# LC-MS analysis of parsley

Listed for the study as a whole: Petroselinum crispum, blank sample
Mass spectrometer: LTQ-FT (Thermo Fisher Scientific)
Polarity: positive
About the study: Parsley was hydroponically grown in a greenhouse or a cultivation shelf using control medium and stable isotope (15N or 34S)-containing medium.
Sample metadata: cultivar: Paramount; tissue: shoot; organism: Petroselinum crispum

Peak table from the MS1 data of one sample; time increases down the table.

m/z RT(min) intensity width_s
494.9474 11.18 2.2e4 9
746.8318 11.18 2.2e4 9
526.7577 11.21 6.9e4 29
358.8348 11.21 5.4e4 31
862.6037 11.21 4.8e4 29
612.7173 11.21 4.4e4 29
745.6478 11.21 4.0e4 15
787.6279 11.21 3.3e4 25
504.8719 11.21 3.2e4 11
881.5771 11.21 3.0e4 29
542.8277 11.21 2.8e4 11
829.6078 11.21 2.8e4 17
618.7062 11.21 2.8e4 25
794.7122 11.21 2.6e4 13
668.7219 11.21 2.5e4 11
1047.5014 11.21 2.4e4 29
878.6731 11.21 2.2e4 11
710.7508 11.21 2.2e4 13
871.5886 11.21 2.1e4 15
669.6733 11.24 9.6e4 29
610.7193 11.24 9.2e4 25
795.6157 11.24 7.9e4 29
442.7962 11.24 6.9e4 29
694.6810 11.24 6.5e4 29
1048.4995 11.24 6.4e4 27
778.6426 11.24 5.1e4 29
838.5955 11.24 4.9e4 27
274.8733 11.24 4.6e4 27
836.5975 11.24 4.3e4 29
696.6790 11.24 4.0e4 29
966.5370 11.24 3.2e4 29
946.5657 11.24 2.9e4 29
528.7559 11.24 2.8e4 29
702.6677 11.24 2.7e4 17
797.6140 11.24 2.5e4 13
948.5621 11.24 2.4e4 29
1050.5000 11.24 2.3e4 13
662.6848 11.24 2.3e4 13
744.6484 11.24 2.3e4 15
1131.4611 11.24 2.3e4 11
1032.5256 11.24 2.2e4 15
294.8435 11.24 2.2e4 13
795.6624 11.24 2.1e4 9
668.6743 11.27 9.9e4 29
921.5580 11.27 4.2e4 15
864.6025 11.27 3.5e4 29
703.6666 11.27 3.4e4 29
586.7104 11.27 3.4e4 27
661.6860 11.27 3.3e4 25
1006.5186 11.27 3.3e4 23
660.6871 11.27 3.0e4 21
1005.5200 11.27 2.9e4 13
755.6318 11.27 2.9e4 27
1089.4820 11.27 2.5e4 23
913.5709 11.27 2.4e4 25
671.6707 11.27 2.3e4 27
444.7943 11.27 2.2e4 31
828.6104 11.30 2.4e4 27
208.8841 11.34 5.5e4 21
780.6407 11.34 3.8e4 29
526.1859 11.34 3.5e4 20
755.6195 11.34 3.1e4 12
882.5531 11.34 2.4e4 12
716.6207 11.37 1.2e5 10
464.7362 11.37 1.1e5 10
380.7746 11.37 1.1e5 10
594.7033 11.37 9.9e4 12
342.8186 11.37 9.5e4 8
800.5827 11.37 8.6e4 12
718.6186 11.37 7.4e4 10
802.5805 11.37 7.0e4 12
886.5416 11.37 6.8e4 8
632.6595 11.37 6.8e4 10
630.6757 11.37 6.5e4 10
678.6648 11.37 6.4e4 12
884.5431 11.37 6.1e4 10
672.6560 11.37 5.3e4 12
970.5045 11.37 5.2e4 12
596.7013 11.37 5.1e4 10
634.6574 11.37 5.0e4 10
968.5056 11.37 5.0e4 10
629.6763 11.37 4.7e4 12
680.6629 11.37 4.5e4 12
466.7342 11.37 4.4e4 12
840.5790 11.37 4.2e4 12
548.6976 11.37 4.0e4 10
671.6575 11.37 4.0e4 12
258.8574 11.37 3.9e4 12
382.7726 11.37 3.6e4 8
715.6360 11.37 3.3e4 12
1138.4253 11.37 3.1e4 8
799.5974 11.37 2.9e4 14
1009.5023 11.37 2.9e4 8
426.7801 11.37 2.9e4 8
588.6943 11.37 2.7e4 10
925.5368 11.37 2.6e4 14
587.6952 11.37 2.5e4 12
924.5409 11.37 2.5e4 8
510.7418 11.37 2.5e4 8
344.8169 11.37 2.5e4 8
706.6498 11.37 2.5e4 8
409.2765 11.37 2.3e4 20
804.5789 11.37 2.3e4 8
756.6174 11.40 4.7e4 12
713.6386 11.40 4.2e4 8
1054.4653 11.40 3.9e4 10
581.6185 11.40 3.8e4 12
798.5967 11.40 3.5e4 16
650.0426 11.40 3.4e4 16
526.2274 11.40 3.2e4 18
613.9313 11.40 3.0e4 16
883.5569 11.40 2.7e4 18
1008.4996 11.40 2.4e4 12
442.0300 11.40 2.2e4 33
1052.4660 11.40 2.2e4 14
753.6346 11.44 9.5e4 27
752.6357 11.44 7.7e4 27
837.5969 11.44 7.4e4 29
585.7113 11.44 7.3e4 29
670.6722 11.44 7.0e4 25
1046.5010 11.44 6.0e4 27
581.6087 11.44 4.6e4 18
526.2209 11.44 4.1e4 29
1132.4609 11.44 3.4e4 29
613.9215 11.44 3.1e4 37
542.7192 11.44 3.0e4 31
552.5283 11.44 2.9e4 18
736.7008 11.44 2.7e4 41
712.1553 11.44 2.6e4 23
920.5584 11.44 2.5e4 29
626.6756 11.44 2.4e4 29
294.8435 11.44 2.4e4 14
374.8031 11.44 2.3e4 10
628.1937 11.44 2.1e4 10
962.5392 11.47 1.1e5 29
714.6507 11.47 6.5e4 29
546.7281 11.47 6.5e4 29
584.7124 11.47 6.4e4 27
462.7665 11.47 5.1e4 31
168.9297 11.47 3.5e4 35
619.7049 11.47 3.2e4 29
916.5430 11.47 3.1e4 10
1105.0140 11.47 2.9e4 10
1130.4635 11.47 2.8e4 25
480.4661 11.47 2.6e4 16
923.5550 11.47 2.6e4 6
544.7174 11.47 2.2e4 12
616.6643 11.50 1.2e5 10
786.5847 11.50 9.2e4 10
702.6238 11.50 8.4e4 10
784.5876 11.50 7.9e4 10
870.5467 11.50 6.9e4 10
630.6894 11.50 6.6e4 27
798.6121 11.50 6.2e4 29
664.6583 11.50 5.7e4 8
882.5742 11.50 5.1e4 14
748.6198 11.50 4.6e4 8
706.6385 11.50 4.3e4 8
623.6764 11.50 4.0e4 10
788.5831 11.50 4.0e4 10
707.6383 11.50 3.9e4 8
791.5987 11.50 3.6e4 8
663.6598 11.50 3.6e4 8
622.6778 11.50 3.5e4 8
872.5449 11.50 3.3e4 10
458.7619 11.50 3.3e4 35
621.6784 11.50 3.3e4 8
378.8049 11.50 3.2e4 29
366.7773 11.50 3.2e4 10
790.6008 11.50 3.2e4 8
705.6408 11.50 3.1e4 8
833.5789 11.50 2.9e4 10
1038.4712 11.50 2.8e4 12
536.6985 11.50 2.7e4 8
704.6217 11.50 2.5e4 10
874.5603 11.50 2.2e4 8
581.6959 11.50 2.1e4 8
965.5390 11.50 2.1e4 29
532.7028 11.54 1.1e5 10
618.6621 11.54 1.1e5 10
700.6262 11.54 1.0e5 10
448.7414 11.54 9.8e4 10
534.7007 11.54 8.3e4 10
364.7798 11.54 6.7e4 10
868.5491 11.54 6.4e4 10
450.7390 11.54 5.8e4 10
581.5788 11.54 5.7e4 14
189.1591 11.54 5.0e4 16
954.5089 11.54 4.9e4 10
280.8185 11.54 4.6e4 12
952.5113 11.54 4.6e4 10
168.9301 11.54 4.6e4 22
736.6598 11.54 3.4e4 20
480.4393 11.54 3.3e4 8
620.6597 11.54 2.9e4 8
875.5613 11.54 2.8e4 8
189.1598 11.57 8.8e4 14
429.2402 11.57 2.1e4 61
219.0266 11.64 4.2e4 9
208.9718 11.64 2.6e4 7
